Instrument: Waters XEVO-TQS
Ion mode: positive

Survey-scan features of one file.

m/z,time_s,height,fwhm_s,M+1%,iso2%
267.858,35,1.2e7,38,-,-
612.441,41,1.2e7,25,-,-
761.131,47,1.4e7,79,-,-
488.069,51,1.3e7,25,-,-
326.049,51,1.3e7,22,-,-
349.287,54,1.3e7,54,-,-
349.031,54,1.3e7,269,-,-
388.720,54,1.2e7,25,-,-
239.754,63,1.3e7,57,-,-
144.875,63,1.3e7,25,-,-
180.983,63,1.1e7,13,-,-
488.517,73,1.3e7,22,-,-
371.116,73,1.3e7,114,-,-
488.005,73,1.3e7,120,-,-
831.410,73,1.2e7,51,-,-
487.941,76,1.4e7,130,-,-
349.095,79,1.4e7,133,-,-
761.067,79,1.2e7,152,-,-
371.052,82,1.2e7,70,-,-
570.771,85,1.3e7,25,-,-
541.902,85,1.3e7,82,-,-
488.261,85,1.2e7,70,-,-
325.985,85,1.2e7,25,-,-
687.203,89,1.2e7,28,-,-
145.131,89,1.1e7,41,-,-
488.069,89,1.1e7,19,-,-
305.692,92,1.5e7,35,-,-
348.967,92,1.3e7,183,-,-
326.049,92,1.2e7,51,-,-
542.670,95,1.1e7,35,-,-
240.586,98,1.3e7,13,-,-
535.565,101,1.4e7,51,-,-
348.903,101,1.2e7,158,-,-
349.223,104,1.5e7,171,-,-
687.139,104,1.2e7,25,-,-
371.180,108,1.3e7,60,-,-
570.771,108,1.2e7,13,-,-
760.747,111,1.3e7,127,-,-
401.907,111,1.2e7,63,-,-
834.290,114,1.2e7,41,-,-
761.003,117,1.2e7,51,-,-
415.158,117,1.1e7,22,-,-
570.835,123,1.2e7,22,-,-
240.586,127,1.1e7,41,-,-
541.902,127,1.1e7,38,-,-
760.875,133,1.3e7,38,-,-
834.354,136,1.2e7,63,-,-
570.771,136,1.2e7,35,-,-
402.419,139,1.2e7,183,-,-
239.754,146,1.1e7,47,-,-
415.158,149,1.1e7,32,-,-
760.619,152,1.2e7,92,-,-
834.290,155,1.1e7,25,-,-
686.691,158,1.2e7,28,-,-
388.720,165,9.4e6,19,-,-
542.670,168,1.1e7,35,-,-
305.692,177,1.3e7,101,-,-
760.875,177,1.0e7,13,-,-
326.113,180,1.1e7,41,-,-
612.057,187,1.0e7,19,-,-
349.287,190,1.0e7,73,-,-
686.691,193,1.0e7,32,-,-
145.195,203,1.3e7,146,-,-
686.883,203,9.9e6,54,-,-
799.215,209,9.5e6,28,-,-
326.241,212,9.4e6,63,-,-
570.003,215,9.3e6,19,-,-
145.003,225,1.6e7,250,-,-
269.138,231,1.4e7,127,-,-
268.946,231,1.4e7,146,-,-
269.010,231,1.3e7,127,-,-
269.202,231,1.2e7,82,-,-
344.614,231,1.0e7,28,-,-
180.855,234,3.1e7,190,-,-
268.562,234,1.4e7,282,-,-
344.742,234,1.2e7,38,-,-
362.858,234,9.5e6,51,-,-
180.727,237,2.7e7,190,-,-
144.747,237,1.3e7,215,-,-
344.934,237,1.2e7,51,-,-
140.393,237,9.6e6,28,-,-
345.126,237,9.5e6,25,-,-
180.663,240,2.3e7,193,-,-
263.120,240,1.8e7,111,-,-
139.497,240,1.5e7,165,-,-
178.550,240,1.1e7,51,-,-
144.555,240,1.0e7,92,-,-
570.067,240,9.0e6,22,-,-
139.817,244,4.7e7,98,-,-
139.625,244,3.8e7,155,-,-
180.791,244,3.3e7,174,-,-
181.175,244,3.1e7,199,-,-
180.599,244,2.3e7,202,-,-
263.056,244,1.8e7,123,-,-
262.992,244,1.8e7,127,-,-
144.811,244,1.5e7,231,-,-
268.754,244,1.4e7,114,-,-
268.818,244,1.4e7,114,-,-
268.626,244,1.3e7,196,-,-
140.009,247,5.3e7,165,-,-
181.047,247,3.3e7,193,-,-
140.329,247,2.2e7,196,-,-
180.535,247,1.7e7,158,-,-
262.608,247,1.6e7,98,-,-
144.875,247,1.5e7,263,-,-
145.067,247,1.5e7,225,-,-
145.131,247,1.4e7,190,-,-
268.690,247,1.4e7,111,-,-
356.841,247,1.4e7,190,-,-
262.544,247,1.4e7,73,-,-
268.882,247,1.3e7,114,-,-
181.367,247,1.3e7,70,-,-
356.649,247,1.2e7,180,-,-
326.498,247,1.0e7,22,-,-
180.983,250,3.1e7,196,-,-
181.239,250,3.0e7,196,-,-
262.928,250,1.8e7,120,-,-
262.800,250,1.8e7,120,-,-
262.736,250,1.8e7,92,-,-
262.672,250,1.6e7,114,-,-
263.184,250,1.5e7,98,-,-
262.480,250,1.4e7,51,-,-
269.074,250,1.3e7,117,-,-
345.062,250,1.3e7,35,-,-
344.806,250,1.2e7,60,-,-
344.870,250,1.2e7,54,-,-
181.111,253,3.2e7,202,-,-
180.919,253,3.1e7,202,-,-
181.303,253,2.1e7,221,-,-
262.864,253,2.1e7,98,-,-
358.569,253,1.6e7,253,-,-
263.248,253,1.3e7,66,-,-
344.998,253,1.3e7,54,-,-
358.953,256,1.5e7,253,-,-
356.777,256,1.3e7,183,-,-
144.619,256,1.2e7,139,-,-
269.266,256,9.7e6,22,-,-
799.087,259,1.3e7,165,-,-
349.095,259,1.0e7,60,-,-
356.905,263,1.1e7,174,-,-
487.877,263,1.1e7,41,-,-
144.939,266,1.7e7,275,-,-
129.061,266,1.6e7,127,-,-
129.189,266,1.6e7,101,-,-
356.585,266,1.2e7,66,-,-
128.741,269,1.5e7,108,-,-
144.683,269,1.3e7,165,-,-
356.713,272,1.3e7,196,-,-
357.097,272,1.2e7,95,-,-
358.313,272,9.1e6,22,-,-
128.805,275,1.7e7,123,-,-
356.969,278,1.4e7,98,-,-
128.613,278,1.3e7,73,-,-
362.794,278,1.1e7,79,-,-
349.223,278,1.0e7,44,-,-
349.159,278,9.4e6,35,-,-
686.435,278,9.1e6,19,-,-
270.226,282,2.0e7,301,-,-
128.933,285,1.7e7,133,-,-
128.997,285,1.7e7,127,-,-
128.869,285,1.6e7,114,-,-
128.677,285,1.6e7,92,-,-
798.831,285,1.3e7,174,-,-
798.703,285,1.2e7,171,-,-
460.415,285,1.1e7,22,-,-
834.162,285,9.0e6,32,-,-
270.162,288,2.1e7,304,-,-
129.125,291,1.6e7,123,-,-
609.753,294,1.3e7,155,-,-
128.549,294,1.1e7,41,-,-
358.313,294,1.1e7,47,-,-
570.323,294,1.0e7,28,-,-
358.633,297,1.5e7,275,-,-
181.367,301,9.9e6,38,-,-
356.521,304,1.1e7,25,-,-
388.656,304,1.0e7,54,-,-
542.030,304,9.9e6,22,-,-
358.825,307,1.5e7,240,-,-
267.410,307,1.3e7,117,-,-
542.350,307,1.1e7,117,-,-
542.542,307,1.1e7,47,-,-
609.561,307,9.5e6,38,-,-
534.029,307,8.8e6,16,-,-
269.586,310,2.2e7,307,-,-
267.474,310,1.8e7,310,-,-
359.018,310,1.4e7,256,-,-
357.033,310,1.2e7,111,-,-
349.159,310,1.0e7,13,-,-
686.563,310,9.6e6,32,-,-
269.778,316,2.4e7,307,-,-
798.447,316,1.0e7,35,-,-
799.407,316,1.0e7,44,-,-
359.146,320,1.1e7,35,-,-
542.158,323,1.2e7,133,-,-
445.949,323,9.4e6,25,-,-
610.265,326,1.2e7,66,-,-
799.279,326,1.0e7,57,-,-
686.499,326,9.9e6,38,-,-
609.817,329,1.3e7,190,-,-
799.471,329,9.8e6,19,-,-
